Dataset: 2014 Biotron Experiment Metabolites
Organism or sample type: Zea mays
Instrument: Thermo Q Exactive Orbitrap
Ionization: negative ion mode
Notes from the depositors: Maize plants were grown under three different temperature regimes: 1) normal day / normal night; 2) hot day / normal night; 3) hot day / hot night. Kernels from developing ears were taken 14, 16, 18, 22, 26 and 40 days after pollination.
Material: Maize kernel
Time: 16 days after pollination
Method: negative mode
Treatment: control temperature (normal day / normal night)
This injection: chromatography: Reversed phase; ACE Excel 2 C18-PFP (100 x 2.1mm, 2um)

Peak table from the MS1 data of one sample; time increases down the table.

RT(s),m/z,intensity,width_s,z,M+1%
140,587.0265,3.0e4,13,-,-
140,242.9063,2.9e4,16,-,-
140,273.0595,9.3e4,7,-,-
140,465.0189,5.1e4,8,-,-
140,352.9617,5.0e4,8,-,-
140,208.9369,3.5e4,103,-,-
140,231.0119,3.3e4,11,-,-
141,353.0092,3.2e5,13,1,13
141,390.9892,7.9e4,11,-,-
141,112.0151,6.6e4,94,-,-
141,336.9670,3.7e4,4,-,-
142,117.0527,2.4e5,10,-,-
142,116.8866,1.9e5,9,-,-
142,147.0297,1.8e5,13,-,-
142,374.9912,1.6e5,13,-,-
142,459.1347,1.3e5,12,-,-
142,296.9716,1.2e5,9,1,14
142,260.9332,7.6e4,8,-,-
142,273.0231,5.4e4,3,-,-
142,204.9929,5.3e4,8,-,-
142,226.9483,5.2e4,5,-,-
142,287.0753,4.6e4,8,-,-
142,198.9520,3.2e5,13,1,6
142,272.9922,2.4e5,9,1,6
142,340.9729,1.1e5,14,-,-
142,206.9149,6.0e4,14,-,-
142,356.9397,5.0e4,9,-,-
142,412.9700,3.8e4,11,-,-
142,290.9230,3.6e4,5,-,-
142,506.9898,2.3e4,17,-,-
143,89.9908,1.9e5,13,-,-
143,391.0175,1.6e5,8,1,9
143,419.0189,1.6e5,10,-,-
143,440.9995,1.3e5,11,-,-
143,456.9665,7.9e4,9,-,-
143,458.9636,6.9e4,8,-,-
143,384.9697,6.1e4,11,-,-
143,420.9938,5.7e4,8,-,-
143,258.9494,4.9e4,11,-,-
143,384.9473,4.5e4,10,-,-
144,180.9899,2.9e5,14,-,-
144,288.9647,2.8e5,9,1,7
144,214.9963,2.6e5,11,-,-
144,246.9771,1.9e5,16,-,-
144,413.0022,1.4e5,11,1,12
144,376.9868,8.0e4,11,-,-
144,450.9546,7.5e4,8,-,-
144,201.9964,6.8e4,16,-,-
144,398.9677,6.5e4,11,-,-
144,334.9568,5.7e4,11,-,-
144,313.0167,5.5e4,9,-,-
144,214.9484,3.9e4,14,-,-
144,559.0253,3.8e4,4,-,-
144,481.1175,3.7e4,4,-,-
145,310.9471,2.6e5,9,-,-
145,318.9531,2.4e5,11,1,21
145,236.9674,2.1e5,13,-,-
145,434.9825,2.0e5,10,-,-
145,369.0050,1.5e5,11,1,11
145,567.9134,9.0e4,40,-,-
145,314.9857,8.7e4,12,-,-
145,346.9937,7.5e4,11,-,-
145,362.9881,5.9e4,9,-,-
145,223.9559,5.9e4,14,-,-
145,378.9341,4.7e4,8,-,-
145,406.9516,4.5e4,8,-,-
145,316.9628,4.4e4,8,-,-
145,574.9926,4.1e4,6,-,-
145,197.9566,3.9e4,5,-,-
145,268.9424,3.9e4,9,-,-
145,316.9831,3.5e4,8,-,-
145,75.0080,2.2e5,6,-,-
145,325.0145,1.7e5,11,-,-
145,258.9606,1.1e5,19,-,-
145,222.9562,6.3e4,13,-,-
145,418.9018,5.2e4,19,-,-
145,257.9468,5.0e4,6,-,-
145,370.9690,3.7e4,8,-,-
145,420.9473,3.2e4,6,-,-
145,118.0156,3.1e4,6,-,-
146,362.9612,1.2e5,14,-,-
146,178.9938,1.0e5,16,-,-
146,226.9953,4.7e4,5,-,-
147,92.0066,1.7e5,64,-,-
147,103.0397,1.4e5,13,-,-
147,284.9306,1.3e5,17,-,-
147,266.9426,4.7e4,14,-,-
147,103.0035,4.0e4,6,-,-
147,460.1386,2.9e4,11,-,-
147,250.9788,2.3e5,21,-,-
147,176.9747,1.3e5,17,-,-
147,290.9665,9.7e4,14,-,-
147,292.9394,8.1e4,18,-,-
147,174.0124,7.8e4,15,-,-
147,301.9945,7.5e4,11,-,-
147,386.9428,6.0e4,14,-,-
147,462.9818,2.9e4,14,-,-
148,260.0097,2.9e4,4,-,-
148,237.9813,2.7e4,11,-,-
149,196.9594,1.2e5,21,-,-
